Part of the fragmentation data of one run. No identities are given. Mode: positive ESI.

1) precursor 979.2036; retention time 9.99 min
vs (70-100%): 975.1672. s (30-70%): 117.0893, 975.6700, 175.1315, 974.6658. m (10-30%): 563.3812, 302.2101, 976.6690, 976.1926, 87.0412, 115.0742, 737.5077, 273.1864, 244.1657, 621.4196, 99.0796, 186.1244, 215.1474.

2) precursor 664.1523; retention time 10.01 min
vs (70-100%): 117.0902, 389.2507, 505.3334, 247.8304. s (30-70%): 467.3085, 447.2929, 563.3776, 621.4221, 305.8722, 267.1779, 233.1735, 215.1442, 81.0296, 438.2914, 409.2650, 380.2476, 325.2213, 273.1870.

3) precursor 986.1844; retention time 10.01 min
vs (70-100%): 986.1797, 737.5006. s (30-70%): 87.0423, 175.1311, 563.3751, 117.0873, 795.5405, 911.6226, 621.4217, 447.2894, 505.3320, 679.4659, 853.5912, 233.1723. m (10-30%): 854.5931, 966.1621, 965.6611, 186.1243.

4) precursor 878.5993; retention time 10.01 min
vs (70-100%): 878.5962. m (10-30%): 876.1027, 876.6243, 874.6017. w (0-10%): 99.0786, 874.1299, 853.5795, 875.6144, 874.0901, 322.2219, 856.1074, 337.1047, 699.4760, 206.1371, 157.1211, 877.0307, 856.0765, 621.4225.

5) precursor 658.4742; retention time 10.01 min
vs (70-100%): 267.1794, 117.0892, 505.3346, 305.8725, 496.3262, 81.0297, 409.2676, 175.1328. s (30-70%): 273.1872, 447.2935, 389.2535, 380.2424, 438.2993, 247.8284, 467.3128, 186.1252, 525.3553, 99.0801.

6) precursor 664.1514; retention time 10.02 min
vs (70-100%): 447.2954, 505.3317, 186.1244, 267.1770, 117.0896, 175.1332. s (30-70%): 247.8302, 621.4188, 215.1455, 389.2480, 325.2199, 305.8721, 563.3774, 99.0786, 306.2032, 409.2672, 248.1612, 467.8123.

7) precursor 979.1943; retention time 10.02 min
vs (70-100%): 273.1870, 117.0896, 87.0434, 175.1332, 975.6799. s (30-70%): 302.2093, 975.1648, 331.2277, 679.4572, 976.1743, 215.1436, 447.3025, 233.1744, 974.6549, 244.1653, 621.4141, 795.5406, 737.5117.

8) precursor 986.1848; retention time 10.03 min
vs (70-100%): 986.1845, 621.4167. s (30-70%): 737.5090, 87.0426, 795.5370, 679.4548, 853.5869, 447.2885, 505.3316, 117.0891, 966.1595, 389.2512, 175.1323, 563.3803, 738.5095, 233.1734, 911.6270, 854.5785.

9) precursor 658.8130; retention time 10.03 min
vs (70-100%): 117.0909, 157.1027, 267.1756, 447.2925, 175.1328, 467.3088, 99.0792, 505.3344. s (30-70%): 380.2490, 496.3349, 438.2915, 438.7912, 215.1461, 247.8323, 409.2711, 389.2502, 273.1901, 87.0439.

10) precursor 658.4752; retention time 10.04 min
vs (70-100%): 447.2941, 267.1787, 81.0302, 117.0891, 247.8293. s (30-70%): 380.2466, 186.1236, 467.3056, 228.8159, 175.1343, 99.0793, 351.2242, 302.2062, 248.1617, 305.8738, 563.3781, 505.3338, 101.0934.

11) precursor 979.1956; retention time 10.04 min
vs (70-100%): 175.1316, 87.0424, 679.4605. s (30-70%): 117.0894, 563.3752, 737.5031, 975.1696, 621.4175, 505.3389, 795.5394, 974.6645, 99.0794, 302.2088, 101.0950, 322.2257, 738.5089, 975.6868, 159.1378.

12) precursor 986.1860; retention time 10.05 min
vs (70-100%): 986.1820. s (30-70%): 737.5082, 87.0436, 679.4591. m (10-30%): 795.5396, 505.3361, 853.5847, 621.4194, 911.6226, 563.3785, 117.0890, 984.2124, 738.5025, 966.1628, 99.0776, 796.5391, 81.0307, 680.4604.

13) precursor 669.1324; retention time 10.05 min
vs (70-100%): 667.4562. w (0-10%): 667.1070, 666.7750.

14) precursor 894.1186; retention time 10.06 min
vs (70-100%): 894.1215. m (10-30%): 891.6431, 892.1544, 891.1260, 814.5563, 841.9128. w (0-10%): 117.0885, 313.1910, 468.4560, 299.1594, 533.3333, 892.2633, 357.9995, 540.3878, 890.6322, 270.8445, 722.5784, 887.5624.

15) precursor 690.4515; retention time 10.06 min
vs (70-100%): 667.7943, 687.1328, 667.4549. s (30-70%): 668.1210, 668.4633, 687.4642. m (10-30%): 686.7942, 688.4786, 686.4493, 337.1044, 186.1207, 101.0698, 185.1293, 496.3292, 584.7455, 662.5501, 101.0937, 255.1588.

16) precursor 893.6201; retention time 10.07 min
vs (70-100%): 893.6160. m (10-30%): 891.6414, 175.1309, 157.1229, 891.1368, 783.5518. w (0-10%): 99.0783, 337.1114, 296.9327, 101.0714, 366.1330, 724.5718, 264.1789, 783.8632, 243.1766, 244.1618, 570.7576, 341.1666.

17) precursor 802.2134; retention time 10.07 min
vs (70-100%): 802.2244. s (30-70%): 800.5408. m (10-30%): 87.0428, 783.8722, 799.5351, 101.0699, 783.5425, 784.2266, 799.2236, 233.1660, 229.1452, 744.1684, 784.5486, 799.3715, 761.3310, 351.2280, 778.5139, 621.4188.

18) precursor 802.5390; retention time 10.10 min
vs (70-100%): 802.5433. s (30-70%): 800.8856, 800.5369, 87.0418. m (10-30%): 783.5292, 117.0909, 99.0787, 783.8826, 799.2919, 784.2142, 784.5335, 799.5511, 316.1753, 365.1383, 203.1213, 224.1292, 799.6454. w (0-10%): 215.1464.

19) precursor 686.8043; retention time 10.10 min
vs (70-100%): 686.7979. s (30-70%): 667.4564, 668.1241. m (10-30%): 667.7970, 186.1237, 685.1505, 247.8305, 684.4801, 272.1799, 667.5077, 683.9368, 651.4209. w (0-10%): 337.1010, 400.2636, 438.2898, 673.2618, 677.4506, 389.2594.

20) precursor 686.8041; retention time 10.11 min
vs (70-100%): 686.7978. s (30-70%): 668.1254. m (10-30%): 117.0913, 667.7841, 668.4545, 667.4460, 233.1727, 684.5038, 684.8074, 337.0963, 115.0731, 683.4359, 380.7428, 409.2655. w (0-10%): 685.1713, 175.1329, 684.4636, 684.3844.

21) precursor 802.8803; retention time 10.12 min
vs (70-100%): 802.8755. s (30-70%): 800.5610, 800.8873, 801.2330. m (10-30%): 783.5464, 87.0415. w (0-10%): 783.8972, 505.3332, 783.8492, 799.8812, 800.5087, 243.1736, 784.2162, 597.8976, 417.2462, 801.0674, 99.0772, 215.1264.

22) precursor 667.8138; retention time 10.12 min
vs (70-100%): 665.8004, 380.2448, 666.1353, 175.1337, 438.2872, 117.0900, 325.2176, 496.3298. s (30-70%): 409.2670, 621.4197, 186.1241, 99.0792, 247.8286, 447.2969, 563.3777, 286.8586, 505.3354, 81.0310.

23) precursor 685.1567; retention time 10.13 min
vs (70-100%): 683.4483. s (30-70%): 87.0454, 685.1581, 117.0906, 683.6304, 466.3117, 467.3078, 643.4461, 389.2306, 561.3629, 215.1518, 145.0858, 681.4271, 681.9434, 679.4575, 233.1826, 331.2140, 362.9257.

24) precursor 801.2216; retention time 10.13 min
vs (70-100%): 87.0428, 801.2161. s (30-70%): 117.0897, 466.3051, 799.5616. m (10-30%): 99.0798, 175.1323, 783.8679, 798.5391, 798.8539, 621.4277, 784.6668, 799.4212, 799.4747, 415.2281, 783.5259, 737.4816, 784.1945.

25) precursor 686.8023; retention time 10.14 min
vs (70-100%): 686.8017. m (10-30%): 685.1549, 684.4863, 667.7919, 667.4648. w (0-10%): 117.0901, 684.4503, 684.8060, 233.1729, 248.1631, 81.0297, 313.2011, 305.8694, 679.4686, 175.1380, 668.4648, 683.9492, 331.2227.

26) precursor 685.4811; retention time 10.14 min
vs (70-100%): 117.0900, 679.4517. s (30-70%): 667.4360, 99.0790, 682.4392, 215.1427, 389.2402, 87.0417, 563.3697, 272.1785, 337.1073, 244.1686, 683.4487, 247.8299, 447.2961, 305.8735, 506.3349, 603.4186.

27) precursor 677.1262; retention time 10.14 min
vs (70-100%): 365.1351. s (30-70%): 337.1036. m (10-30%): 366.1333, 677.1257. w (0-10%): 338.1100, 631.3952.

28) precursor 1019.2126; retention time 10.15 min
vs (70-100%): 1019.2106. s (30-70%): 1017.6833. m (10-30%): 1016.2202, 1015.2367, 1017.2401. w (0-10%): 990.1776, 989.6819, 87.0444, 313.1986, 1015.7360, 1016.7451, 117.0909, 995.1851, 157.1197, 603.3994, 737.5094, 990.6271, 960.6764.

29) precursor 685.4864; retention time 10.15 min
vs (70-100%): 117.0896, 81.0293, 679.4630, 438.2908, 99.0805, 175.1329. s (30-70%): 273.1851, 233.1725, 325.2230, 267.1712, 186.1268, 683.4318, 157.1028, 682.2002, 87.0412, 667.4495, 505.3382, 302.2103.

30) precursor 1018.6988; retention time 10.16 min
vs (70-100%): 1018.7084. m (10-30%): 1015.7165, 1016.2287, 1016.7170, 1015.2110, 1015.2534. w (0-10%): 87.0419, 99.0774, 1016.1600, 117.0915, 995.6914, 969.6721, 853.5820, 989.6320, 911.6218, 505.3520, 506.3560, 931.1298.

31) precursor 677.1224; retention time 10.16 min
vs (70-100%): 365.1350. s (30-70%): 337.1025. m (10-30%): 366.1384, 677.1219. w (0-10%): 675.4615, 338.1063, 87.0423, 631.4056, 186.1211.

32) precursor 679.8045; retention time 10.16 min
vs (70-100%): 365.1345. s (30-70%): 337.1033. m (10-30%): 366.1378, 677.4062, 676.7838, 677.4521. w (0-10%): 338.1033, 677.1180, 677.7944, 447.2950, 676.4266.

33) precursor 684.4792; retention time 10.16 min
vs (70-100%): 117.0910, 175.1340. s (30-70%): 186.1274, 679.4760, 87.0445, 467.3108, 360.2511, 621.4161, 339.1088, 81.0285, 366.1385, 286.1866, 681.4253, 503.3213, 363.9117, 313.2043, 496.3322, 383.2551.

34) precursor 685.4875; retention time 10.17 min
vs (70-100%): 175.1338. s (30-70%): 99.0785, 117.0899, 215.1432, 496.3338, 438.2886, 87.0419, 267.1758, 325.2221, 244.1671, 683.4350, 370.2437. m (10-30%): 247.8266, 561.3528, 380.2309, 563.3831, 621.4224, 506.3610.

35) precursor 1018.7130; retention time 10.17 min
vs (70-100%): 1018.7088. m (10-30%): 1016.7387. w (0-10%): 1016.2347, 1015.7118, 1015.2173, 87.0415, 99.0775, 990.2162, 995.1941, 911.6375, 255.1550, 969.6530, 313.1992, 505.3414, 916.7293, 506.3398, 276.1640, 679.4503.

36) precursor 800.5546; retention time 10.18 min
vs (70-100%): 800.5598. s (30-70%): 175.1322, 783.5362, 87.0438, 796.5526, 798.9043, 99.0764, 233.1767, 797.5568. m (10-30%): 345.2296, 798.5206, 117.0921, 525.8492, 371.2381, 475.2883, 216.1515, 394.2437, 677.4560.

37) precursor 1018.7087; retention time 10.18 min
vs (70-100%): 1018.7079. m (10-30%): 1016.7342, 1016.2274. w (0-10%): 1015.7140, 1015.2079, 87.0417, 99.0809, 563.3749, 115.0743, 737.4977, 738.4991, 853.5786, 995.2136, 621.4160, 994.6927, 1017.1360, 1014.2574, 83.0856.

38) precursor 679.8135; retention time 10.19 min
vs (70-100%): 365.1373. s (30-70%): 337.1058. m (10-30%): 366.1374, 677.4043, 677.1240, 677.4532. w (0-10%): 338.1071, 676.7917, 563.3878, 117.0910, 367.1415, 351.2238.

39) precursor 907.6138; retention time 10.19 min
vs (70-100%): 907.6179. s (30-70%): 905.1401, 905.6348, 903.1305. m (10-30%): 903.6323, 885.1155, 904.1510, 903.5757, 884.6231, 904.6253, 233.1779, 87.0419, 365.1275, 904.9446. w (0-10%): 81.0290, 157.1201, 858.6035, 885.6084.

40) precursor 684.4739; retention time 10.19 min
vs (70-100%): 117.0898. s (30-70%): 215.1469, 81.0310, 621.4217, 99.0784, 267.1748, 679.4513, 554.3714, 273.1910, 438.2898, 186.1240, 367.1432, 331.2276, 505.3367, 87.0421, 389.2495, 563.3748, 305.8703.

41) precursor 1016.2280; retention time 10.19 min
vs (70-100%): 1016.2265. s (30-70%): 87.0417. m (10-30%): 175.1311, 81.0322, 995.1895, 389.2512, 1012.7415, 911.6374, 737.4996, 1013.7540, 853.5771, 621.4051, 99.0749, 679.4611, 563.3818, 854.5694, 117.0914, 564.3841.

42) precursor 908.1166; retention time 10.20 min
vs (70-100%): 908.1161. s (30-70%): 905.6333. m (10-30%): 906.1384, 885.1241, 905.1276, 429.2891. w (0-10%): 904.1135, 99.0819, 157.1151, 903.6315, 117.0883, 164.9197, 904.6208, 863.5654, 864.5671, 285.1815, 375.9385, 670.4679.

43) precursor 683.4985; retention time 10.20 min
vs (70-100%): 366.1400, 365.1385. s (30-70%): 117.0897, 175.1332, 338.1084, 389.2505, 679.4684, 337.1052. m (10-30%): 215.1401, 247.8308, 467.3074, 244.1657, 680.4593, 447.2888, 563.3699, 186.1245, 525.3517, 467.8118.

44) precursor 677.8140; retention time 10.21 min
vs (70-100%): 365.1344. s (30-70%): 337.1033. m (10-30%): 366.1385. w (0-10%): 675.4550, 186.1257, 117.0906, 338.1057, 215.1457, 677.8066, 267.1826.

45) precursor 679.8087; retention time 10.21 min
vs (70-100%): 365.1354. s (30-70%): 337.1037. m (10-30%): 366.1391, 677.4127, 677.4441, 677.1212, 338.1068. w (0-10%): 117.0892, 676.7861, 663.4496, 175.1328, 186.1226, 99.0803, 287.1895, 367.1402, 447.2968, 438.2913, 496.3353.

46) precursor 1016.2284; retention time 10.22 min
vs (70-100%): 1016.2246. s (30-70%): 87.0442. m (10-30%): 994.6874, 795.5517, 679.4536, 621.4230, 737.5076, 1012.7260, 995.1814, 157.1257, 81.0296, 447.2945, 965.6548, 796.5421, 117.0916, 853.5788. w (0-10%): 233.1732, 319.2137.

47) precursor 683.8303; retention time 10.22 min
vs (70-100%): 117.0900, 365.1347. s (30-70%): 87.0430, 366.1369, 467.3087, 438.2829, 621.4179, 389.2539, 186.1243, 447.2922, 679.4625, 175.1326, 409.2664, 563.3697, 233.1733. m (10-30%): 438.7886, 273.1906, 215.1399.

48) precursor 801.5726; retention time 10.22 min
vs (70-100%): 87.0437, 799.9252, 799.2384, 799.5829. s (30-70%): 798.8928, 783.5311, 99.0782, 687.4681, 799.5023, 226.9525, 743.0143, 81.0286, 467.3129, 371.2344, 447.2972, 157.1249, 294.2026, 679.4634.

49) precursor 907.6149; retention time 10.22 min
vs (70-100%): 907.6140. m (10-30%): 903.6274, 905.6412, 904.1186, 157.1247, 905.1364, 904.5859, 884.6033, 903.1472, 99.0775, 467.8212. w (0-10%): 905.3693, 885.1093, 389.2719, 215.1431, 175.1319, 117.0877, 87.0414.

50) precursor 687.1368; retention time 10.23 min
vs (70-100%): 687.1371. m (10-30%): 685.4365. w (0-10%): 186.1242, 325.2203, 685.1498, 679.4643, 117.0887, 267.1768, 684.4605, 175.1310, 505.3315, 247.8260, 496.3260, 438.2844, 684.8044, 447.2954, 467.3145, 621.4163.

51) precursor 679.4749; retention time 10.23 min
vs (70-100%): 365.1347. s (30-70%): 337.1038, 366.1380. m (10-30%): 677.4117, 677.4611, 677.1213. w (0-10%): 81.0288, 117.0889, 215.1482, 175.1321, 338.1077, 447.2972, 367.1389, 101.0949, 663.4577, 87.0419, 273.1868, 302.2097.

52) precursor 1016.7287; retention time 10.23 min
vs (70-100%): 1015.2072, 1016.7325. s (30-70%): 87.0430. m (10-30%): 117.0873, 995.1803, 994.6816, 795.5391, 175.1345, 447.2903, 969.6860, 505.3331, 911.6255, 737.4928, 679.4545, 563.3734, 1013.7625, 1014.2653, 176.1365.

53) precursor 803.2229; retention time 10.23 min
vs (70-100%): 803.2180. m (10-30%): 800.5589, 801.2302, 800.8876, 87.0429, 801.5599. w (0-10%): 117.0905, 273.1899, 233.1712, 801.0417, 313.1957, 383.2591, 801.3976, 800.4614, 649.4072, 679.4617, 81.0302, 285.1720.

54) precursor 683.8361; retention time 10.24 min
vs (70-100%): 117.0907, 409.2702, 366.1375, 621.4203. s (30-70%): 302.2075, 679.4564, 365.1355, 87.0422, 680.4622, 438.2838, 244.1660, 447.2906, 338.1041, 495.2621, 305.8748, 81.0288, 215.1453, 525.3547.

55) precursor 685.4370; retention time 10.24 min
vs (70-100%): 685.4366. w (0-10%): 117.0906, 679.4664, 87.0435, 247.8275, 325.2188, 81.0296, 505.3352, 175.1324, 215.1433, 621.4205, 563.3735, 306.2057, 273.1873, 305.8715, 267.1789, 525.3550, 99.0790.

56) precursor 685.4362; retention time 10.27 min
vs (70-100%): 685.4364. w (0-10%): 665.4608, 117.0892, 186.1238, 679.4684, 447.2940, 244.1656, 438.2849, 505.3366, 81.0300, 563.3743, 305.8742, 267.1801, 87.0437, 233.1753, 325.2224, 409.2664.

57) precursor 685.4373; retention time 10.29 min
vs (70-100%): 685.4373. w (0-10%): 679.4650, 117.0902, 389.2501, 665.4651, 496.3314, 305.8740, 215.1455, 505.3341, 175.1320, 409.2669, 325.2178, 244.1653, 87.0431, 248.1624, 267.1745, 247.8277, 99.0783.

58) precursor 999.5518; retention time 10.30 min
vs (70-100%): 337.1041. m (10-30%): 338.1085, 685.4346. w (0-10%): 686.4396.

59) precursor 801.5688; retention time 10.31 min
vs (70-100%): 801.5603. s (30-70%): 679.4581, 438.2877, 175.1345. m (10-30%): 795.5434, 447.2916, 505.3377, 798.5120, 612.4125, 799.2297, 687.1410, 796.2348, 798.8754, 291.2184, 117.0880, 157.1190, 737.4936, 799.9129.

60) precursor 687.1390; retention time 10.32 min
vs (70-100%): 685.4370, 687.1393. w (0-10%): 685.1503.

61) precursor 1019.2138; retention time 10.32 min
vs (70-100%): 1019.2137. m (10-30%): 1017.6858, 1016.7351. w (0-10%): 1016.2304, 1017.2390, 737.5063, 1015.7157, 1015.2081, 679.4609, 795.5412, 853.5845, 447.2892, 621.4229, 87.0419, 994.6802, 505.3326, 563.3739, 389.2513.

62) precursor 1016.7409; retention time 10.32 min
vs (70-100%): 1016.7357. s (30-70%): 1015.2122. m (10-30%): 679.4611, 911.6328, 621.4213, 853.5901, 389.2507, 87.0425, 795.5458, 737.4999, 447.2911, 563.3764, 117.0894, 969.6750, 854.5861, 796.5511, 1013.7397, 505.3310.

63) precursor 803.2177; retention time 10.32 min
vs (70-100%): 803.2248. m (10-30%): 801.5765, 801.2348. w (0-10%): 800.8890, 175.1340, 87.0420, 800.5541, 331.2367, 737.5062, 554.3729, 429.2788, 200.1224, 467.3147, 447.2932, 795.5786, 496.3306, 525.3569, 117.0892.

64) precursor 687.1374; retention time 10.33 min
vs (70-100%): 687.1385, 685.4359. w (0-10%): 685.1554, 679.4644.

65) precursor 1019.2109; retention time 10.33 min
vs (70-100%): 1019.2108. m (10-30%): 1017.6807, 1016.7309. w (0-10%): 1016.2251, 1017.2408, 1015.2189, 621.4236, 795.5489, 737.4993, 679.4553, 1015.7087, 99.0786, 911.6275, 87.0429, 563.3779, 853.5754, 738.5020, 796.5420.

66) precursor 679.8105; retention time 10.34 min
vs (70-100%): 365.1368. s (30-70%): 663.4557, 337.1039, 495.2665. m (10-30%): 677.4147, 366.1371, 447.2937, 551.3276, 664.4566, 439.2020, 117.0916, 99.0806, 438.2888, 563.3763, 607.3907, 383.1402, 389.2519, 175.1323.

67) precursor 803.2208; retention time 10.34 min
vs (70-100%): 803.2222. m (10-30%): 801.5775, 801.2355. w (0-10%): 800.8957, 800.5663, 438.2852, 389.2507, 175.1315, 117.0919, 795.5414, 737.5060, 799.2299, 612.4052, 305.8707, 233.1763, 496.8273, 344.9008, 383.2637.

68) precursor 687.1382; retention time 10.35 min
vs (70-100%): 687.1390. s (30-70%): 685.4357. w (0-10%): 685.1494, 679.4635, 117.0893, 267.1766, 186.1241, 467.3094, 305.8722.

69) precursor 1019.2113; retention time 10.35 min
vs (70-100%): 1019.2115. m (10-30%): 1016.7306, 1016.2305. w (0-10%): 1017.2382, 1017.6878, 737.5054, 1015.7136, 621.4127, 795.5428, 1015.2158, 563.3731, 679.4637, 505.3316, 853.5836, 447.2892, 912.6335, 738.5101, 911.6268.

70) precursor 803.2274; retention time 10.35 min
vs (70-100%): 803.2252. m (10-30%): 801.5768, 801.2324. w (0-10%): 800.8878, 800.5546, 389.2595, 101.0946, 447.2889, 496.3260, 563.3958, 554.8848, 795.5567, 244.1662, 737.5144, 801.0487, 467.3018, 799.9410, 273.1883.

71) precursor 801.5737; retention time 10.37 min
vs (70-100%): 801.5652. m (10-30%): 389.2499, 175.1310, 117.0926, 87.0418, 233.1737, 795.5530, 525.3553, 467.3115, 496.8343, 800.0485, 267.8465, 799.5242, 81.0306, 799.5747, 583.8965, 467.8111, 371.2377.

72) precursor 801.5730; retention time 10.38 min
vs (70-100%): 801.5645. s (30-70%): 583.3982, 738.5007, 795.5486, 525.3510. m (10-30%): 505.3350, 244.1666, 157.1206, 798.8953, 496.3383, 554.3770, 115.0721, 621.4094, 796.5591, 799.5251, 799.2957, 467.3091, 175.1346.

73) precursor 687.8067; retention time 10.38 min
vs (70-100%): 685.4376, 687.8068. w (0-10%): 467.3060, 389.2516, 621.4189, 447.2936, 685.1517, 505.3334, 247.8291, 409.2658, 685.8235, 186.1251, 686.1456, 563.3754, 305.8725, 438.2923, 679.4604, 325.2245.

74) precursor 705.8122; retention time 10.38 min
vs (70-100%): 365.1352. s (30-70%): 705.8120. m (10-30%): 366.1416, 687.1372, 686.7966, 704.1672, 687.8094, 687.4728. w (0-10%): 525.3547, 703.5668, 350.2134, 702.5079, 174.0729.

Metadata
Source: Homo sapiens
MS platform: maXis
Material: feces
Data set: Danone fermentation study
